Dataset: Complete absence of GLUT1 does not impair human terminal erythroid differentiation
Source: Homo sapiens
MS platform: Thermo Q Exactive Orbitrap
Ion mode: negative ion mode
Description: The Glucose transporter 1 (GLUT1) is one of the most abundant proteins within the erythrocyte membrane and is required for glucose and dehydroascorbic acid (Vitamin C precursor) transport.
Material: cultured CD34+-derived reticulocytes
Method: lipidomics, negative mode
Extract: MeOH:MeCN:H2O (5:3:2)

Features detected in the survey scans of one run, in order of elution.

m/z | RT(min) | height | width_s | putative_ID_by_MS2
259.0739 | 0.47 | 3.0e5 | 3 |
269.1758 | 0.50 | 3.9e5 | 4 |
327.1814 | 0.50 | 3.7e5 | 4 |
329.1429 | 0.55 | 7.3e5 | 4 |
162.0550 | 0.57 | 2.7e5 | 4 |
293.1759 | 0.59 | 2.2e5 | 5 |
265.1809 | 0.61 | 2.4e5 | 5 |
291.1603 | 0.61 | 2.4e5 | 5 |
309.1708 | 0.62 | 1.5e6 | 4 |
241.0845 | 0.69 | 2.7e5 | 4 |
225.1104 | 0.70 | 9.4e5 | 4 |
143.1065 | 0.70 | 1.7e7 | 5 |
144.1099 | 0.70 | 1.5e6 | 5 |
255.0792 | 0.74 | 4.9e5 | 5 |
309.1708 | 0.80 | 2.0e6 | 6 | C17H25O5-
192.0659 | 0.87 | 2.8e5 | 9 |
209.1541 | 0.90 | 2.7e5 | 5 |
146.9648 | 0.93 | 3.3e5 | 23 |
249.1130 | 0.95 | 2.6e5 | 5 |
339.1811 | 0.96 | 8.2e5 | 5 | C18H27O6-
217.0864 | 0.97 | 2.1e6 | 5 |
293.1757 | 0.99 | 4.6e7 | 4 | C17H25O4-
236.1049 | 0.99 | 1.6e7 | 4 |
221.1541 | 0.99 | 1.0e7 | 4 |
375.1786 | 0.99 | 1.2e6 | 4 |
587.3589 | 0.99 | 5.5e5 | 3 |
391.1528 | 0.99 | 4.8e5 | 4 |
356.1714 | 0.99 | 3.7e5 | 5 |
192.1146 | 0.99 | 3.4e5 | 4 |
329.1523 | 0.99 | 3.0e5 | 4 |
197.1539 | 0.99 | 2.9e5 | 4 |
291.1602 | 0.99 | 2.5e5 | 4 |
193.1589 | 0.99 | 2.2e5 | 4 |
185.5547 | 0.99 | 2.2e5 | 4 |
220.1462 | 1.00 | 2.1e6 | 4 |
277.1807 | 1.00 | 9.8e5 | 5 |
393.1010 | 1.00 | 3.6e5 | 4 |
195.1383 | 1.08 | 5.2e5 | 4 |
239.1285 | 1.08 | 4.0e5 | 4 |
318.9799 | 1.13 | 3.4e5 | 3 |
407.2802 | 1.16 | 5.6e5 | 3 |
673.1868 | 1.18 | 1.5e6 | 3 |
157.1223 | 1.19 | 7.2e6 | 4 |
263.1652 | 1.22 | 6.4e5 | 3 |
136.8904 | 1.22 | 2.4e5 | 34 |
219.1749 | 1.22 | 2.3e5 | 3 |
134.8934 | 1.23 | 6.2e5 | 36 |
237.0910 | 1.24 | 5.8e6 | 5 |
306.0766 | 1.24 | 2.9e5 | 8 |
293.1759 | 1.29 | 8.2e5 | 4 |
249.1494 | 1.31 | 1.5e6 | 4 |
223.1335 | 1.32 | 3.5e6 | 3 | C13H19O3-
195.1383 | 1.32 | 3.3e5 | 3 |
190.0991 | 1.36 | 2.7e5 | 2 |
247.1701 | 1.37 | 4.9e5 | 3 |
259.1370 | 1.38 | 5.7e5 | 3 |
275.1654 | 1.38 | 4.3e5 | 3 |
283.1105 | 1.39 | 2.7e5 | 2 |
223.0279 | 1.41 | 5.7e6 | 3 |
239.0593 | 1.41 | 2.5e6 | 3 |
224.0271 | 1.41 | 7.7e5 | 3 |
225.0248 | 1.41 | 5.5e5 | 3 |
240.0582 | 1.41 | 2.9e5 | 3 |
241.0563 | 1.41 | 2.4e5 | 3 |
368.9765 | 1.43 | 6.0e5 | 3 |
412.9664 | 1.43 | 2.2e5 | 3 |
317.1789 | 1.44 | 1.5e6 | 3 |
247.1699 | 1.48 | 1.3e7 | 4 |
265.1808 | 1.48 | 7.5e6 | 4 |
309.1712 | 1.48 | 4.4e5 | 6 |
277.1805 | 1.50 | 2.4e9 | 4 |
577.3538 | 1.50 | 1.1e7 | 4 |
213.5726 | 1.50 | 9.7e6 | 4 |
205.1589 | 1.50 | 8.7e6 | 4 |
231.1748 | 1.50 | 6.8e6 | 4 |
277.6598 | 1.50 | 6.8e6 | 4 |
275.1653 | 1.50 | 4.7e6 | 4 |
233.1905 | 1.50 | 4.6e6 | 4 |
359.1843 | 1.50 | 4.4e6 | 4 |
278.1945 | 1.50 | 3.6e6 | 5 |
377.1072 | 1.50 | 3.5e6 | 4 |
593.3277 | 1.50 | 3.2e6 | 4 |
362.1593 | 1.50 | 2.7e6 | 4 |
299.1626 | 1.50 | 2.0e6 | 4 |
211.5565 | 1.50 | 1.9e6 | 4 |
315.1369 | 1.50 | 1.9e6 | 4 |
158.9743 | 1.50 | 1.6e6 | 5 |
277.6681 | 1.50 | 1.3e6 | 4 |
454.1415 | 1.50 | 1.2e6 | 5 |
291.1597 | 1.50 | 1.1e6 | 4 |
453.1435 | 1.50 | 1.0e6 | 4 |
419.1933 | 1.50 | 9.6e5 | 5 |
378.1334 | 1.50 | 8.7e5 | 4 |
435.1707 | 1.50 | 7.2e5 | 4 |
375.1587 | 1.50 | 6.9e5 | 4 |
672.3115 | 1.50 | 5.4e5 | 4 |
175.1117 | 1.50 | 5.2e5 | 4 |
232.1835 | 1.50 | 4.5e5 | 4 |
221.1174 | 1.50 | 4.2e5 | 5 |
276.6979 | 1.52 | 2.9e6 | 5 |
293.1761 | 1.52 | 2.1e6 | 4 | C17H25O4-
211.1333 | 1.52 | 3.9e5 | 5 |
159.9745 | 1.52 | 3.2e5 | 5 |
311.2231 | 1.52 | 3.1e5 | 7 |
397.1395 | 1.52 | 2.4e5 | 5 |
201.0248 | 1.55 | 1.4e6 | 117 |
217.0025 | 1.56 | 1.5e6 | 125 |
141.0157 | 1.56 | 6.0e5 | 107 |
209.1540 | 1.59 | 4.9e6 | 3 |
249.1493 | 1.59 | 8.0e5 | 2 |
171.1380 | 1.59 | 4.4e6 | 3 |
291.1965 | 1.61 | 5.8e5 | 3 |
275.1655 | 1.64 | 4.7e5 | 3 |
289.1809 | 1.66 | 7.9e5 | 2 | C18H25O3-
263.1652 | 1.68 | 6.9e5 | 2 |
235.9733 | 1.70 | 2.1e6 | 113 |
351.1196 | 1.70 | 8.5e5 | 5 |
339.1196 | 1.70 | 7.0e5 | 5 |
525.2491 | 1.70 | 3.7e5 | 6 |
395.2433 | 1.70 | 1.7e8 | 3 |
458.2393 | 1.70 | 1.1e7 | 3 |
431.2201 | 1.70 | 4.0e6 | 3 |
479.2758 | 1.70 | 1.2e6 | 3 |
477.2474 | 1.70 | 1.1e6 | 3 |
391.2856 | 1.70 | 6.6e5 | 3 |
135.0648 | 1.70 | 2.9e5 | 3 |
512.1822 | 1.70 | 2.6e5 | 3 |
393.2283 | 1.72 | 3.0e6 | 3 |
401.3017 | 1.72 | 6.9e5 | 3 |
242.0818 | 1.73 | 5.1e6 | 3 |
275.1653 | 1.73 | 4.2e5 | 3 |
351.2176 | 1.75 | 1.1e6 | 3 |
194.0815 | 1.77 | 2.9e5 | 3 |
293.1759 | 1.78 | 7.5e5 | 3 | C17H25O4-
271.2279 | 1.79 | 3.5e5 | 14 |
307.1585 | 1.81 | 2.2e5 | 2 |
265.1478 | 1.84 | 2.1e7 | 3 |
350.1254 | 1.84 | 2.6e5 | 3 |
377.2333 | 1.86 | 3.3e5 | 2 |
297.1528 | 1.87 | 9.0e6 | 3 |
185.1539 | 1.88 | 8.8e5 | 4 |
291.1967 | 1.91 | 2.7e5 | 3 |
295.2279 | 1.91 | 3.9e5 | 3 |
313.0786 | 1.94 | 4.3e5 | 3 |
297.0472 | 1.94 | 2.4e5 | 3 |
309.1741 | 1.96 | 1.0e7 | 2 |
422.3276 | 1.96 | 3.4e6 | 3 |
269.2122 | 1.96 | 5.1e5 | 20 |
233.1544 | 1.97 | 9.2e5 | 3 |
497.2910 | 1.97 | 2.2e5 | 3 |
275.1689 | 1.98 | 4.4e5 | 4 |
279.1635 | 1.98 | 3.9e5 | 2 |
506.3485 | 2.00 | 7.2e5 | 3 |
353.2002 | 2.00 | 6.3e6 | 2 |
311.1686 | 2.01 | 2.3e7 | 3 |
610.3386 | 2.01 | 5.6e5 | 2 |
397.2263 | 2.02 | 2.8e6 | 2 |
376.2258 | 2.02 | 1.8e6 | 7 |
321.2104 | 2.02 | 2.3e5 | 2 |
441.2526 | 2.03 | 9.9e5 | 2 |
485.2790 | 2.03 | 4.7e5 | 2 |
544.2682 | 2.03 | 3.3e5 | 2 |
291.2001 | 2.04 | 2.5e5 | 3 |
362.1400 | 2.06 | 3.9e5 | 2 |
429.3334 | 2.06 | 4.2e5 | 3 |
421.2267 | 2.08 | 3.8e5 | 3 |
531.2729 | 2.08 | 3.5e5 | 4 |
507.2727 | 2.08 | 2.9e5 | 4 |
199.1697 | 2.09 | 6.2e6 | 3 |
329.1610 | 2.10 | 2.4e6 | 3 |
273.1348 | 2.10 | 1.1e6 | 3 |
389.1822 | 2.10 | 5.1e5 | 3 |
365.2332 | 2.10 | 4.1e5 | 3 |
293.1791 | 2.12 | 7.5e6 | 2 |
325.1841 | 2.14 | 2.5e7 | 2 |
243.8991 | 2.14 | 1.5e6 | 23 |
244.8969 | 2.14 | 6.1e5 | 23 |
245.8945 | 2.14 | 5.9e5 | 7 |
362.1398 | 2.14 | 5.1e5 | 4 |
198.9036 | 2.14 | 3.2e5 | 16 |
271.2279 | 2.14 | 3.2e5 | 3 |
217.8777 | 2.14 | 2.3e5 | 16 |
407.1872 | 2.14 | 2.2e5 | 2 |
299.2591 | 2.15 | 3.4e5 | 8 |
346.1448 | 2.16 | 9.4e5 | 3 |
567.2964 | 2.16 | 8.4e5 | 3 |
666.0600 | 2.17 | 6.6e5 | 5 |
378.2414 | 2.20 | 5.3e6 | 7 |
279.2329 | 2.20 | 5.5e5 | 3 |
337.2055 | 2.22 | 3.0e6 | 3 |
602.3478 | 2.22 | 3.6e5 | 2 |
225.1856 | 2.22 | 2.4e5 | 4 |
450.3589 | 2.22 | 1.4e6 | 3 |
165.0399 | 2.22 | 4.3e5 | 3 |
557.2885 | 2.22 | 3.9e5 | 4 |
149.0084 | 2.22 | 2.8e5 | 3 |
539.3378 | 2.23 | 8.0e5 | 2 |
509.2884 | 2.23 | 3.7e5 | 5 |
524.2783 | 2.23 | 2.6e5 | 4 |
638.3314 | 2.23 | 2.6e5 | 2 |
307.1948 | 2.24 | 2.4e5 | 3 |
303.1999 | 2.24 | 2.2e5 | 3 |
381.2315 | 2.25 | 1.8e6 | 3 |
339.1997 | 2.26 | 1.7e7 | 3 |
500.2783 | 2.26 | 3.3e6 | 4 |
158.9744 | 2.26 | 9.1e5 | 32 |
425.2579 | 2.26 | 8.4e5 | 3 |
297.2435 | 2.26 | 6.6e5 | 11 |
559.3041 | 2.26 | 2.8e5 | 5 |
578.3464 | 2.27 | 1.4e6 | 2 |
213.1854 | 2.27 | 8.9e5 | 7 |
301.1597 | 2.27 | 3.9e5 | 3 |
469.2839 | 2.27 | 3.5e5 | 2 |
433.2382 | 2.30 | 2.6e6 | 3 |
481.2384 | 2.30 | 6.9e5 | 3 | C32H33O4-
528.2731 | 2.30 | 5.1e5 | 3 |
493.2597 | 2.30 | 4.2e5 | 3 |
380.2572 | 2.31 | 8.4e5 | 9 |
526.2938 | 2.31 | 4.8e5 | 6 |
205.1591 | 2.32 | 7.1e6 | 3 |
599.3590 | 2.32 | 3.3e6 | 3 |
662.3547 | 2.32 | 1.6e6 | 3 |
347.2591 | 2.32 | 5.5e5 | 3 | C22H35O3-
683.3915 | 2.32 | 3.1e5 | 3 |
321.2106 | 2.35 | 4.6e5 | 3 |
604.3623 | 2.35 | 2.4e5 | 2 |
464.2781 | 2.36 | 6.6e5 | 2 | LPE 17:1, C22H44NO7P [M-H]-
281.2485 | 2.36 | 5.7e5 | 4 |
554.3462 | 2.37 | 1.1e7 | 2 |
480.3093 | 2.37 | 1.0e6 | 2 |
684.4097 | 2.37 | 4.5e5 | 2 |
750.4073 | 2.38 | 2.9e5 | 4 |
652.3833 | 2.38 | 2.5e5 | 4 |
599.3202 | 2.39 | 5.1e6 | 3 | LPI 18:0, C27H53O12P [M-H]-
524.2992 | 2.39 | 2.5e6 | 3 |
299.2016 | 2.39 | 1.5e6 | 3 |
654.3626 | 2.39 | 9.2e5 | 3 |
640.3467 | 2.39 | 3.2e5 | 3 |
299.2591 | 2.39 | 3.1e5 | 3 |
608.3207 | 2.39 | 2.2e5 | 3 |
473.2824 | 2.41 | 5.1e6 | 3 |
452.2782 | 2.41 | 3.3e6 | 3 | LPE 16:0, C21H44NO7P [M-H]-
622.3362 | 2.41 | 9.3e5 | 3 |
582.3413 | 2.41 | 5.9e5 | 3 |
502.2940 | 2.41 | 2.3e5 | 5 |
489.2774 | 2.42 | 7.0e5 | 2 |
393.3011 | 2.42 | 4.0e5 | 3 |
227.2012 | 2.42 | 6.3e6 | 3 |
580.3620 | 2.42 | 2.4e6 | 3 |
550.3151 | 2.42 | 4.9e5 | 3 |
594.3416 | 2.42 | 2.3e5 | 4 |
528.3095 | 2.44 | 1.3e6 | 4 | C27H48NO7P [M-H]-
158.9744 | 2.44 | 1.1e6 | 7 |
610.3729 | 2.44 | 2.3e5 | 3 |
478.2939 | 2.46 | 9.5e5 | 5 |
407.3166 | 2.46 | 3.5e5 | 2 |
650.3677 | 2.46 | 2.4e5 | 4 |
740.4725 | 2.46 | 5.1e5 | 3 |
459.2062 | 2.46 | 2.4e5 | 2 |
441.1953 | 2.47 | 1.5e6 | 3 |
522.2016 | 2.47 | 1.1e6 | 3 |
395.2438 | 2.47 | 1.0e6 | 4 |
734.4127 | 2.47 | 6.4e5 | 3 |
540.3673 | 2.47 | 4.1e5 | 2 |
671.4168 | 2.47 | 3.3e5 | 6 |
313.2175 | 2.47 | 2.8e5 | 4 |
568.3622 | 2.48 | 8.4e5 | 5 |
556.3044 | 2.48 | 2.3e5 | 3 |
773.4850 | 2.48 | 2.2e5 | 3 |
578.3467 | 2.48 | 2.2e5 | 3 |
478.2237 | 2.50 | 5.5e5 | 2 |
327.2331 | 2.50 | 4.8e5 | 3 |
489.2778 | 2.50 | 3.2e5 | 4 |
436.2834 | 2.51 | 7.5e5 | 3 |
438.2995 | 2.51 | 2.6e5 | 3 |
253.2171 | 2.52 | 1.8e6 | 5 |
566.3830 | 2.52 | 3.5e5 | 2 |
698.4757 | 2.53 | 4.3e5 | 3 |
635.4798 | 2.53 | 3.9e5 | 3 |
692.4512 | 2.53 | 3.5e5 | 3 |
708.4462 | 2.53 | 3.2e5 | 3 |
385.3073 | 2.54 | 5.2e5 | 2 |
294.1349 | 2.54 | 3.2e5 | 3 |
462.2992 | 2.56 | 1.1e6 | 3 |
421.2960 | 2.56 | 8.6e5 | 3 | C25H41O5-
464.3154 | 2.56 | 2.2e5 | 3 |
303.2330 | 2.56 | 5.1e6 | 3 |
241.2170 | 2.56 | 3.2e6 | 3 |
727.4432 | 2.57 | 5.6e5 | 3 |
790.4392 | 2.57 | 2.2e5 | 2 |
279.2328 | 2.58 | 8.3e6 | 3 |
653.4062 | 2.58 | 1.6e6 | 4 |
530.3251 | 2.58 | 8.5e5 | 4 |
561.3798 | 2.58 | 3.8e5 | 3 |
341.2696 | 2.58 | 3.2e5 | 4 |
582.3775 | 2.60 | 3.4e7 | 4 |
866.5767 | 2.60 | 2.4e6 | 4 |
559.3459 | 2.60 | 2.3e6 | 4 |
577.3567 | 2.60 | 1.9e6 | 4 |
640.3523 | 2.60 | 1.7e6 | 4 |
661.3890 | 2.60 | 6.0e5 | 4 |
585.3520 | 2.60 | 4.7e5 | 4 |
664.3806 | 2.60 | 4.3e5 | 4 |
568.3620 | 2.60 | 3.2e5 | 4 |
613.3338 | 2.60 | 2.7e5 | 4 |
737.3395 | 2.60 | 2.4e5 | 4 |
437.3273 | 2.60 | 2.2e5 | 4 |
655.4215 | 2.61 | 4.3e7 | 4 |
718.4172 | 2.61 | 1.0e7 | 4 |
739.4541 | 2.61 | 2.7e6 | 4 |
691.3983 | 2.61 | 1.9e6 | 3 |
158.9744 | 2.61 | 1.5e6 | 4 |
610.3724 | 2.61 | 8.8e5 | 3 |
815.4046 | 2.61 | 7.8e5 | 3 |
715.4432 | 2.61 | 5.4e5 | 3 |
346.1447 | 2.61 | 3.3e5 | 3 |
701.4273 | 2.61 | 2.4e5 | 3 |
507.3477 | 2.63 | 5.9e6 | 4 |
480.3095 | 2.63 | 3.8e6 | 4 |
329.2486 | 2.63 | 7.5e5 | 4 |
578.3458 | 2.63 | 7.5e5 | 3 |
434.3183 | 2.63 | 4.5e5 | 3 |
306.1347 | 2.63 | 4.1e5 | 4 |
570.3435 | 2.63 | 2.5e5 | 3 |
301.2173 | 2.63 | 2.4e5 | 4 |
435.3232 | 2.63 | 2.2e5 | 3 |
267.2329 | 2.64 | 1.1e6 | 4 |
481.3323 | 2.64 | 7.1e5 | 5 |
892.5921 | 2.64 | 3.3e5 | 9 |
768.5037 | 2.66 | 2.3e5 | 3 |
250.1447 | 2.66 | 2.3e5 | 5 |
305.2486 | 2.67 | 9.5e5 | 4 |
846.5503 | 2.67 | 3.3e5 | 5 |
850.5804 | 2.67 | 2.2e5 | 4 |
255.6579 | 2.68 | 4.6e5 | 2 |
254.8045 | 2.68 | 2.5e5 | 3 |
255.2327 | 2.69 | 1.2e8 | 3 |
337.2361 | 2.69 | 1.7e6 | 3 |
158.9744 | 2.69 | 1.6e6 | 4 |
389.2908 | 2.69 | 1.0e6 | 3 |
533.4552 | 2.69 | 3.7e5 | 2 |
270.1683 | 2.69 | 3.2e5 | 3 |
511.4729 | 2.69 | 2.8e5 | 2 |
585.5093 | 2.69 | 2.7e5 | 2 |
585.5289 | 2.69 | 2.5e5 | 3 |
340.2105 | 2.69 | 2.5e5 | 2 |
568.3985 | 2.70 | 4.8e5 | 3 |
244.8970 | 2.70 | 3.5e5 | 19 |
596.3937 | 2.70 | 2.6e5 | 4 |
591.3903 | 2.70 | 2.3e5 | 2 |
465.3041 | 2.70 | 1.5e7 | 2 |
355.2855 | 2.70 | 2.3e5 | 6 |
736.4777 | 2.72 | 2.3e5 | 5 |
464.3146 | 2.73 | 4.0e6 | 2 |
466.3296 | 2.73 | 4.1e5 | 2 |
936.6190 | 2.73 | 3.3e5 | 6 |
505.3362 | 2.73 | 2.3e5 | 2 |
281.2486 | 2.74 | 1.3e7 | 3 |
331.2644 | 2.75 | 1.2e6 | 3 |
711.4482 | 2.75 | 4.8e5 | 4 |
479.3202 | 2.75 | 4.1e5 | 3 |
894.6084 | 2.76 | 2.8e6 | 3 |
413.3386 | 2.76 | 4.4e5 | 3 |
479.3744 | 2.77 | 6.9e5 | 3 |
652.4202 | 2.78 | 2.7e5 | 3 |
576.3674 | 2.79 | 5.3e5 | 3 |
269.2487 | 2.80 | 3.8e6 | 4 |
369.3011 | 2.80 | 4.5e5 | 5 |
307.2644 | 2.80 | 2.6e5 | 4 |
242.1760 | 2.81 | 1.7e6 | 3 | C13H24NO3-
848.5665 | 2.81 | 1.5e6 | 4 |
493.3360 | 2.81 | 4.1e5 | 3 |
747.3911 | 2.83 | 1.0e6 | 3 |
381.2289 | 2.84 | 6.7e5 | 3 |
874.5824 | 2.84 | 6.2e5 | 6 |
313.0787 | 2.84 | 2.5e5 | 3 |
441.2500 | 2.84 | 2.3e5 | 3 |
699.3909 | 2.84 | 2.2e6 | 3 |
846.5511 | 2.84 | 3.7e5 | 5 |
146.9649 | 2.87 | 7.5e5 | 11 |
351.2332 | 2.87 | 2.9e5 | 2 |
158.9745 | 2.88 | 2.3e6 | 6 |
859.5377 | 2.88 | 7.5e5 | 2 |
922.5334 | 2.88 | 4.4e5 | 2 |
417.3224 | 2.89 | 1.9e6 | 3 |
333.2801 | 2.89 | 7.7e5 | 3 |
590.3830 | 2.89 | 4.1e5 | 3 |
159.9746 | 2.89 | 2.8e5 | 39 |
283.2641 | 2.90 | 1.1e8 | 3 |
365.2672 | 2.90 | 2.0e6 | 3 |
243.8991 | 2.90 | 1.5e6 | 25 |
245.8946 | 2.90 | 6.1e5 | 24 |
613.5599 | 2.90 | 5.6e5 | 3 |
680.4513 | 2.90 | 4.9e5 | 3 |
567.5359 | 2.90 | 4.8e5 | 2 |
201.9270 | 2.90 | 4.5e5 | 3 |
589.5179 | 2.90 | 4.3e5 | 2 |
368.2418 | 2.90 | 4.2e5 | 3 |
641.5729 | 2.90 | 3.7e5 | 3 |
383.3169 | 2.90 | 3.2e5 | 5 |
